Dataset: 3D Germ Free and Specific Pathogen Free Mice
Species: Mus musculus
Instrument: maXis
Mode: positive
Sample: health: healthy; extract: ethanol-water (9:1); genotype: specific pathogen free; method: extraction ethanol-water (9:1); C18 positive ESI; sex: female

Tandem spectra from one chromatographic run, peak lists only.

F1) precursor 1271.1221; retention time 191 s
{88.911, 4}
{106.073, 12}
{117.064, 3}
{160.043, 4}
{162.042, 3}
{164.065, 3}
{176.070, 3}
{191.082, 3}
{192.055, 3}
{193.053, 4}
{211.088, 4}
{223.088, 5}
{236.043, 4}
{281.108, 4}
{312.704, 4}
{332.807, 3}
{333.095, 3}
{349.170, 4}
{350.062, 4}
{350.117, 100}
{350.169, 9}
{351.120, 23}
{352.118, 14}
{372.114, 5}
{742.410, 3}
{834.077, 4}
{885.285, 4}
{891.102, 3}
{919.258, 4}
{922.006, 6}
{923.020, 3}
{1056.974, 3}
{1071.260, 3}
{1096.316, 4}
{1156.792, 5}
{1161.550, 4}

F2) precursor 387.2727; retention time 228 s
{95.099, 15}
{99.050, 12}
{106.035, 11}
{109.074, 8}
{116.993, 12}
{129.107, 7}
{132.085, 6}
{136.937, 11}
{160.087, 14}
{163.086, 11}
{174.830, 9}
{178.125, 21}
{179.124, 9}
{179.944, 13}
{183.002, 12}
{188.969, 8}
{197.101, 6}
{205.078, 7}
{205.134, 100}
{206.141, 14}
{209.077, 8}
{229.021, 6}
{236.071, 8}
{245.036, 9}
{247.157, 10}
{251.122, 7}
{269.114, 7}
{270.067, 7}
{273.015, 10}
{283.081, 7}
{302.175, 9}
{303.182, 9}
{309.154, 7}
{309.199, 9}
{338.123, 12}
{367.192, 7}

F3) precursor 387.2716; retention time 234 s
{88.064, 8}
{103.068, 9}
{117.887, 9}
{131.007, 9}
{140.079, 13}
{143.076, 8}
{150.071, 10}
{171.925, 10}
{172.893, 11}
{178.124, 27}
{178.154, 13}
{182.030, 12}
{183.161, 8}
{190.241, 8}
{193.103, 10}
{196.134, 9}
{205.134, 100}
{205.993, 9}
{206.138, 17}
{207.146, 19}
{207.983, 10}
{210.886, 10}
{219.045, 10}
{223.053, 9}
{240.071, 8}
{241.134, 8}
{253.079, 9}
{260.960, 8}
{262.884, 10}
{279.119, 11}
{280.026, 9}
{281.895, 11}
{285.182, 10}
{286.224, 8}
{294.894, 12}
{334.874, 8}

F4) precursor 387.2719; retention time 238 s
{96.084, 6}
{110.956, 10}
{113.092, 7}
{121.067, 9}
{126.063, 10}
{129.109, 8}
{135.083, 8}
{136.043, 7}
{141.104, 9}
{156.046, 7}
{163.119, 8}
{164.077, 6}
{173.102, 10}
{178.125, 21}
{179.129, 16}
{184.068, 9}
{205.134, 100}
{206.137, 18}
{207.138, 9}
{220.950, 9}
{223.145, 6}
{224.096, 7}
{233.072, 8}
{235.116, 8}
{236.010, 7}
{237.117, 6}
{241.054, 8}
{269.023, 5}
{295.185, 10}
{298.215, 6}
{299.252, 9}
{305.085, 7}
{309.174, 5}
{311.149, 7}
{357.149, 6}
{367.242, 8}

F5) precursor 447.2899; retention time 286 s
{59.023, 14}
{79.072, 12}
{102.068, 13}
{131.091, 10}
{136.083, 11}
{157.051, 13}
{164.921, 10}
{165.090, 10}
{174.097, 12}
{179.105, 10}
{185.135, 14}
{190.927, 11}
{202.080, 16}
{231.086, 10}
{241.029, 10}
{243.117, 17}
{246.982, 12}
{264.992, 13}
{286.927, 12}
{293.800, 10}
{296.107, 11}
{302.061, 14}
{312.142, 10}
{313.169, 13}
{316.031, 12}
{318.932, 10}
{320.934, 11}
{333.954, 12}
{362.303, 10}
{364.220, 12}
{388.191, 12}
{389.194, 12}
{389.241, 11}
{412.990, 13}
{421.880, 11}
{447.292, 100}

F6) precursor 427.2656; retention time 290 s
{79.065, 19}
{119.088, 12}
{121.070, 12}
{125.007, 17}
{141.074, 18}
{149.033, 12}
{154.946, 11}
{156.083, 11}
{163.084, 12}
{181.053, 12}
{183.118, 13}
{184.077, 13}
{194.138, 16}
{203.144, 12}
{213.074, 12}
{213.169, 13}
{221.968, 13}
{226.086, 13}
{226.139, 15}
{226.965, 21}
{231.092, 13}
{237.166, 11}
{241.193, 13}
{258.238, 12}
{259.079, 11}
{260.212, 11}
{261.056, 12}
{266.100, 14}
{276.905, 14}
{323.260, 15}
{331.037, 11}
{334.129, 11}
{356.211, 12}
{369.199, 16}
{425.248, 25}
{427.265, 100}

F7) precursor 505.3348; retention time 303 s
{83.098, 12}
{131.004, 7}
{143.085, 9}
{151.014, 9}
{179.148, 8}
{188.930, 7}
{192.039, 10}
{195.108, 8}
{210.863, 11}
{222.889, 9}
{229.036, 9}
{234.130, 10}
{241.033, 8}
{251.892, 7}
{253.073, 10}
{268.710, 7}
{313.190, 8}
{321.005, 7}
{327.376, 11}
{329.188, 8}
{331.952, 10}
{332.148, 7}
{340.422, 7}
{340.910, 9}
{370.195, 9}
{373.170, 10}
{375.231, 11}
{381.231, 9}
{383.883, 11}
{392.168, 7}
{397.286, 8}
{427.036, 8}
{428.150, 8}
{499.110, 10}
{503.003, 7}
{505.332, 100}

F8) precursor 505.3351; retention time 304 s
{101.020, 10}
{129.058, 10}
{132.019, 12}
{180.027, 12}
{184.077, 10}
{199.110, 12}
{216.122, 11}
{225.049, 10}
{230.078, 8}
{243.040, 13}
{244.191, 9}
{265.177, 10}
{266.967, 13}
{269.170, 8}
{281.119, 12}
{287.038, 8}
{302.912, 11}
{307.217, 11}
{315.198, 8}
{317.195, 8}
{323.078, 8}
{329.094, 9}
{355.120, 10}
{357.807, 8}
{359.015, 8}
{371.142, 8}
{371.188, 10}
{375.231, 10}
{382.156, 11}
{403.268, 11}
{409.238, 9}
{443.152, 12}
{443.449, 11}
{474.698, 10}
{503.209, 8}
{505.335, 100}

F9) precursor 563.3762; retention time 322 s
{44.998, 9}
{132.110, 10}
{140.072, 10}
{154.945, 9}
{184.074, 13}
{185.016, 10}
{197.132, 9}
{201.126, 10}
{252.965, 12}
{263.890, 9}
{269.020, 11}
{271.061, 10}
{274.193, 10}
{281.068, 10}
{285.132, 10}
{303.248, 9}
{305.141, 10}
{307.053, 10}
{330.841, 10}
{350.966, 9}
{358.872, 11}
{390.006, 11}
{405.034, 10}
{408.426, 15}
{419.234, 11}
{451.899, 9}
{464.990, 11}
{471.067, 10}
{482.936, 9}
{484.086, 9}
{484.891, 9}
{495.042, 11}
{535.817, 10}
{536.217, 12}
{561.357, 11}
{563.374, 100}

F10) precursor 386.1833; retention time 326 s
{93.074, 6}
{95.056, 7}
{107.092, 7}
{109.109, 6}
{131.007, 7}
{137.138, 5}
{141.083, 5}
{146.999, 6}
{172.906, 7}
{174.145, 6}
{179.116, 6}
{189.084, 5}
{190.126, 7}
{203.116, 5}
{208.962, 6}
{211.157, 6}
{217.162, 15}
{217.217, 8}
{218.164, 6}
{231.080, 5}
{233.158, 7}
{233.193, 100}
{234.196, 13}
{235.028, 5}
{235.197, 5}
{235.955, 5}
{236.900, 5}
{250.861, 5}
{253.083, 5}
{266.240, 5}
{283.089, 5}
{300.085, 5}
{303.196, 6}
{307.224, 5}
{349.256, 6}
{367.010, 5}

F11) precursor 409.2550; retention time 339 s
{109.078, 12}
{115.062, 11}
{119.090, 12}
{120.938, 9}
{137.063, 12}
{145.106, 9}
{158.114, 12}
{166.070, 8}
{167.031, 9}
{174.131, 10}
{174.985, 10}
{203.116, 11}
{211.247, 13}
{213.164, 8}
{213.227, 14}
{219.096, 8}
{221.160, 11}
{230.247, 10}
{231.250, 10}
{249.010, 8}
{253.997, 10}
{269.147, 9}
{272.835, 9}
{274.048, 14}
{284.944, 12}
{298.205, 9}
{299.144, 13}
{300.147, 8}
{300.924, 11}
{306.984, 8}
{319.186, 11}
{319.220, 8}
{323.224, 9}
{341.237, 9}
{407.238, 11}
{409.255, 100}

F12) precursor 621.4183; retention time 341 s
{131.011, 18}
{165.128, 10}
{175.095, 7}
{184.074, 9}
{185.163, 9}
{187.148, 9}
{197.791, 7}
{199.071, 9}
{230.971, 7}
{233.182, 8}
{233.929, 7}
{244.122, 8}
{290.074, 7}
{293.224, 7}
{299.208, 9}
{314.980, 8}
{340.221, 9}
{365.241, 8}
{375.012, 8}
{397.215, 6}
{405.002, 10}
{426.773, 6}
{433.071, 10}
{434.819, 6}
{449.005, 7}
{451.194, 9}
{470.201, 7}
{475.041, 7}
{487.394, 13}
{494.224, 7}
{509.265, 8}
{572.338, 7}
{586.645, 8}
{601.197, 6}
{618.160, 7}
{621.419, 100}

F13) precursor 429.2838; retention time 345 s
{104.080, 14}
{107.055, 11}
{112.092, 12}
{120.101, 14}
{137.066, 10}
{138.005, 13}
{141.064, 12}
{163.112, 10}
{165.103, 13}
{183.099, 17}
{188.164, 13}
{192.133, 14}
{215.054, 20}
{223.808, 13}
{229.021, 11}
{229.099, 15}
{234.200, 17}
{236.136, 19}
{249.145, 17}
{251.117, 15}
{257.182, 10}
{262.072, 15}
{265.125, 11}
{269.108, 13}
{287.123, 11}
{295.189, 15}
{301.088, 12}
{316.170, 16}
{325.175, 13}
{337.207, 14}
{338.935, 11}
{365.112, 14}
{369.288, 13}
{387.227, 13}
{411.223, 11}
{429.280, 100}

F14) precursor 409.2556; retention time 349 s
{104.106, 8}
{106.064, 9}
{109.076, 9}
{121.105, 10}
{125.063, 9}
{133.106, 10}
{141.074, 10}
{145.120, 14}
{148.936, 10}
{157.108, 11}
{164.926, 8}
{179.039, 9}
{182.970, 10}
{189.059, 10}
{198.945, 9}
{210.938, 10}
{211.148, 13}
{219.193, 11}
{231.159, 11}
{237.975, 9}
{240.949, 9}
{269.134, 12}
{283.165, 11}
{293.173, 9}
{293.234, 9}
{303.147, 13}
{309.169, 12}
{324.978, 11}
{334.151, 9}
{335.009, 8}
{335.215, 10}
{336.039, 8}
{339.210, 8}
{351.108, 10}
{403.479, 9}
{409.254, 100}

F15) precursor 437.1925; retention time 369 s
{115.068, 11}
{122.030, 8}
{125.101, 6}
{127.083, 6}
{131.086, 7}
{136.088, 5}
{138.133, 5}
{141.069, 5}
{151.846, 8}
{161.102, 6}
{167.070, 7}
{170.051, 6}
{183.783, 5}
{184.074, 7}
{195.189, 7}
{198.964, 5}
{209.126, 7}
{228.973, 4}
{229.072, 5}
{244.082, 7}
{252.978, 5}
{295.178, 6}
{300.926, 6}
{305.116, 7}
{306.966, 6}
{311.146, 6}
{313.239, 5}
{317.202, 5}
{325.121, 7}
{375.732, 5}
{391.067, 6}
{391.156, 5}
{405.839, 5}
{419.031, 6}
{434.255, 5}
{437.193, 100}

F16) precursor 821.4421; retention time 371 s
{103.060, 9}
{120.087, 8}
{125.027, 8}
{131.084, 7}
{133.106, 8}
{144.074, 7}
{159.115, 13}
{184.076, 7}
{226.154, 7}
{228.101, 7}
{231.168, 11}
{256.134, 10}
{300.867, 10}
{391.173, 7}
{407.245, 14}
{408.240, 10}
{429.169, 8}
{437.191, 100}
{437.262, 8}
{438.192, 33}
{438.236, 12}
{438.268, 8}
{439.194, 12}
{453.168, 7}
{453.214, 7}
{464.279, 9}
{468.194, 7}
{492.255, 7}
{542.334, 10}
{543.228, 7}
{569.084, 7}
{598.986, 8}
{681.253, 8}
{745.875, 10}
{760.907, 7}
{764.123, 9}

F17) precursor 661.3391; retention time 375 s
{95.060, 13}
{124.093, 12}
{135.086, 43}
{136.091, 16}
{147.088, 13}
{173.096, 21}
{174.100, 10}
{184.077, 10}
{191.103, 12}
{197.082, 10}
{207.153, 11}
{208.109, 22}
{209.122, 100}
{210.124, 39}
{231.089, 10}
{242.284, 16}
{259.168, 12}
{319.163, 10}
{325.183, 27}
{326.191, 21}
{335.220, 12}
{335.927, 10}
{346.116, 10}
{364.144, 10}
{369.222, 12}
{375.024, 10}
{395.328, 11}
{437.195, 22}
{443.500, 10}
{453.481, 10}
{493.256, 43}
{493.330, 13}
{494.266, 19}
{506.241, 10}
{518.525, 12}
{526.103, 13}

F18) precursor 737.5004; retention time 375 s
{98.009, 9}
{119.092, 11}
{125.101, 14}
{135.011, 11}
{141.097, 10}
{150.817, 9}
{151.010, 11}
{184.078, 11}
{228.979, 12}
{291.142, 9}
{291.213, 11}
{292.075, 13}
{318.060, 10}
{349.263, 11}
{351.179, 12}
{353.193, 10}
{354.135, 10}
{359.268, 12}
{363.219, 13}
{367.185, 12}
{371.238, 12}
{389.190, 11}
{391.169, 10}
{393.271, 9}
{407.233, 17}
{425.214, 11}
{425.296, 11}
{429.080, 10}
{437.193, 54}
{438.201, 13}
{545.134, 9}
{635.053, 9}
{639.001, 12}
{641.282, 14}
{689.429, 11}
{737.499, 100}

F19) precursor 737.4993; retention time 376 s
{115.083, 12}
{124.945, 10}
{131.004, 9}
{142.940, 8}
{169.108, 11}
{184.076, 11}
{186.081, 10}
{248.139, 11}
{252.185, 12}
{291.209, 10}
{299.115, 12}
{315.191, 8}
{336.221, 10}
{351.194, 12}
{367.173, 9}
{369.194, 20}
{395.225, 10}
{399.186, 11}
{407.240, 24}
{408.233, 10}
{415.267, 9}
{423.212, 9}
{424.206, 14}
{437.188, 8}
{437.296, 9}
{441.217, 8}
{447.860, 11}
{453.235, 10}
{455.163, 8}
{464.343, 9}
{532.170, 10}
{571.187, 10}
{615.345, 11}
{619.237, 10}
{636.335, 9}
{737.501, 100}

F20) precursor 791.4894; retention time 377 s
{96.931, 3}
{128.039, 4}
{150.061, 4}
{164.939, 3}
{184.079, 4}
{187.159, 3}
{211.105, 3}
{217.193, 4}
{255.104, 3}
{321.137, 3}
{333.083, 3}
{347.949, 5}
{349.111, 4}
{365.089, 4}
{375.210, 3}
{379.158, 3}
{395.276, 3}
{399.135, 3}
{405.214, 3}
{407.240, 100}
{408.243, 18}
{409.149, 3}
{409.245, 14}
{422.227, 4}
{454.158, 3}
{461.935, 3}
{462.174, 4}
{463.068, 3}
{466.174, 2}
{481.051, 3}
{492.299, 2}
{530.328, 3}
{565.094, 3}
{592.049, 3}
{692.673, 4}
{771.383, 3}

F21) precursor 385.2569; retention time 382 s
{78.054, 10}
{79.062, 10}
{91.062, 10}
{92.063, 7}
{93.080, 8}
{95.059, 11}
{95.095, 10}
{99.050, 9}
{99.089, 9}
{103.066, 9}
{107.098, 11}
{109.069, 8}
{111.046, 8}
{121.015, 10}
{121.070, 14}
{121.109, 8}
{123.134, 10}
{145.112, 8}
{151.115, 8}
{151.134, 9}
{159.125, 11}
{161.092, 8}
{164.133, 11}
{175.114, 18}
{184.078, 22}
{190.134, 14}
{193.045, 7}
{194.981, 8}
{197.112, 8}
{213.152, 7}
{237.148, 11}
{275.197, 8}
{293.211, 100}
{294.218, 15}
{305.950, 8}
{383.284, 9}

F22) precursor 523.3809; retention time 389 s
{97.074, 18}
{101.072, 10}
{104.114, 14}
{119.088, 12}
{120.975, 12}
{121.076, 10}
{131.011, 13}
{136.921, 11}
{145.099, 11}
{157.088, 12}
{184.077, 100}
{185.079, 12}
{186.095, 15}
{187.161, 13}
{199.032, 14}
{245.223, 12}
{246.982, 11}
{261.130, 11}
{263.245, 11}
{264.963, 12}
{267.139, 11}
{285.179, 11}
{285.868, 14}
{356.102, 14}
{371.111, 11}
{377.202, 13}
{387.189, 13}
{404.906, 12}
{419.255, 15}
{427.192, 17}
{431.158, 13}
{445.260, 12}
{465.175, 11}
{486.091, 14}
{495.816, 11}
{503.323, 13}

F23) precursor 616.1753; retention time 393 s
{80.050, 5}
{151.014, 4}
{203.096, 4}
{233.079, 4}
{236.138, 4}
{254.894, 4}
{279.242, 6}
{289.952, 5}
{308.246, 5}
{313.661, 5}
{317.121, 5}
{319.145, 4}
{319.184, 5}
{320.181, 5}
{333.134, 5}
{348.071, 5}
{361.879, 5}
{381.301, 4}
{388.927, 4}
{409.117, 4}
{485.167, 5}
{495.882, 4}
{498.977, 4}
{532.018, 5}
{537.899, 4}
{540.276, 5}
{541.219, 5}
{555.180, 5}
{555.237, 4}
{556.170, 4}
{557.158, 27}
{558.161, 12}
{559.158, 9}
{560.138, 4}
{614.335, 5}
{616.175, 100}

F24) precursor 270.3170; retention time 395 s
{72.024, 10}
{72.965, 11}
{115.057, 15}
{118.930, 16}
{120.020, 8}
{125.007, 10}
{133.067, 7}
{136.936, 12}
{154.948, 11}
{156.178, 24}
{156.879, 7}
{158.196, 16}
{159.956, 7}
{169.028, 8}
{171.050, 14}
{172.086, 9}
{172.962, 10}
{186.222, 13}
{189.130, 12}
{191.175, 10}
{205.087, 8}
{207.050, 8}
{270.316, 100}

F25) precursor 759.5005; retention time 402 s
{120.085, 2}
{137.065, 3}
{141.085, 3}
{145.065, 3}
{177.100, 4}
{184.075, 13}
{252.094, 3}
{272.126, 3}
{284.887, 3}
{308.106, 3}
{309.168, 3}
{323.007, 3}
{355.195, 3}
{358.176, 3}
{391.243, 100}
{392.246, 26}
{393.251, 10}
{394.273, 6}
{395.194, 3}
{395.278, 3}
{437.187, 4}
{439.219, 3}
{444.178, 3}
{449.208, 3}
{520.242, 3}
{531.231, 3}
{573.246, 3}
{603.383, 3}
{629.235, 3}
{659.387, 3}
{660.377, 3}
{661.307, 3}
{672.117, 3}
{685.150, 3}
{705.308, 3}
{711.297, 3}

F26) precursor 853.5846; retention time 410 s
{104.113, 14}
{105.080, 12}
{117.094, 10}
{129.076, 11}
{133.081, 17}
{140.079, 12}
{157.130, 13}
{184.076, 12}
{184.107, 15}
{197.099, 13}
{278.028, 12}
{300.116, 10}
{324.273, 15}
{337.196, 11}
{337.265, 11}
{367.185, 11}
{423.331, 10}
{444.241, 11}
{459.251, 33}
{483.234, 11}
{496.338, 12}
{503.289, 11}
{516.653, 12}
{518.320, 100}
{520.339, 12}
{579.393, 13}
{618.205, 12}
{734.336, 11}
{790.565, 13}
{793.457, 11}
{795.564, 11}
{812.519, 13}
{850.311, 12}
{850.479, 12}
{851.633, 13}
{853.586, 96}

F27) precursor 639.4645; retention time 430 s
{97.110, 10}
{99.090, 8}
{104.111, 13}
{139.151, 8}
{184.078, 100}
{185.082, 13}
{186.089, 18}
{186.108, 10}
{192.105, 8}
{193.150, 8}
{199.076, 13}
{224.031, 10}
{229.087, 8}
{242.303, 10}
{243.095, 9}
{255.142, 10}
{255.212, 9}
{296.121, 10}
{299.005, 8}
{315.197, 11}
{317.208, 13}
{330.047, 10}
{344.259, 11}
{349.234, 45}
{350.236, 9}
{362.121, 10}
{384.214, 8}
{394.246, 11}
{437.056, 9}
{469.257, 11}
{478.339, 9}
{501.217, 10}
{521.008, 9}
{602.265, 10}
{636.389, 14}
{637.390, 14}

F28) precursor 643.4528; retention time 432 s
{59.952, 6}
{125.007, 7}
{127.118, 6}
{137.070, 7}
{145.888, 7}
{146.065, 8}
{161.150, 6}
{181.053, 6}
{184.077, 10}
{185.081, 5}
{186.024, 6}
{213.082, 5}
{241.014, 6}
{242.278, 5}
{243.855, 8}
{257.140, 7}
{295.222, 5}
{299.160, 7}
{314.200, 5}
{316.909, 7}
{317.057, 6}
{317.210, 100}
{318.213, 28}
{319.216, 7}
{320.238, 6}
{321.239, 10}
{341.145, 5}
{347.278, 7}
{349.234, 100}
{349.880, 5}
{350.237, 25}
{375.177, 6}
{406.251, 6}
{406.299, 6}
{448.192, 6}
{459.316, 6}

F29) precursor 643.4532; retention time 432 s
{91.051, 7}
{125.005, 9}
{149.033, 8}
{159.082, 9}
{184.077, 19}
{199.093, 7}
{217.176, 8}
{219.207, 7}
{238.165, 9}
{277.216, 8}
{301.178, 9}
{316.106, 7}
{317.174, 7}
{317.209, 100}
{318.210, 26}
{318.255, 9}
{319.082, 7}
{319.263, 8}
{339.188, 7}
{343.227, 8}
{346.194, 8}
{347.178, 7}
{347.260, 9}
{349.236, 100}
{349.283, 7}
{350.225, 11}
{350.250, 13}
{353.216, 9}
{365.136, 8}
{373.228, 7}
{378.709, 10}
{393.259, 9}
{399.290, 8}
{399.973, 10}
{402.171, 7}
{453.091, 7}

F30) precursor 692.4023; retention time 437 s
{125.009, 25}
{140.074, 12}
{166.072, 12}
{184.078, 100}
{185.074, 16}
{223.154, 11}
{242.287, 11}
{248.133, 11}
{251.126, 13}
{274.190, 11}
{279.139, 12}
{308.895, 12}
{317.107, 10}
{318.206, 11}
{334.260, 11}
{337.122, 16}
{340.203, 11}
{347.182, 11}
{349.201, 17}
{349.234, 33}
{350.238, 15}
{361.226, 13}
{363.208, 11}
{363.246, 11}
{365.134, 50}
{365.207, 10}
{366.139, 17}
{371.211, 12}
{393.258, 18}
{396.796, 10}
{399.183, 10}
{410.179, 13}
{437.209, 11}
{515.320, 12}
{569.355, 11}
{674.386, 13}
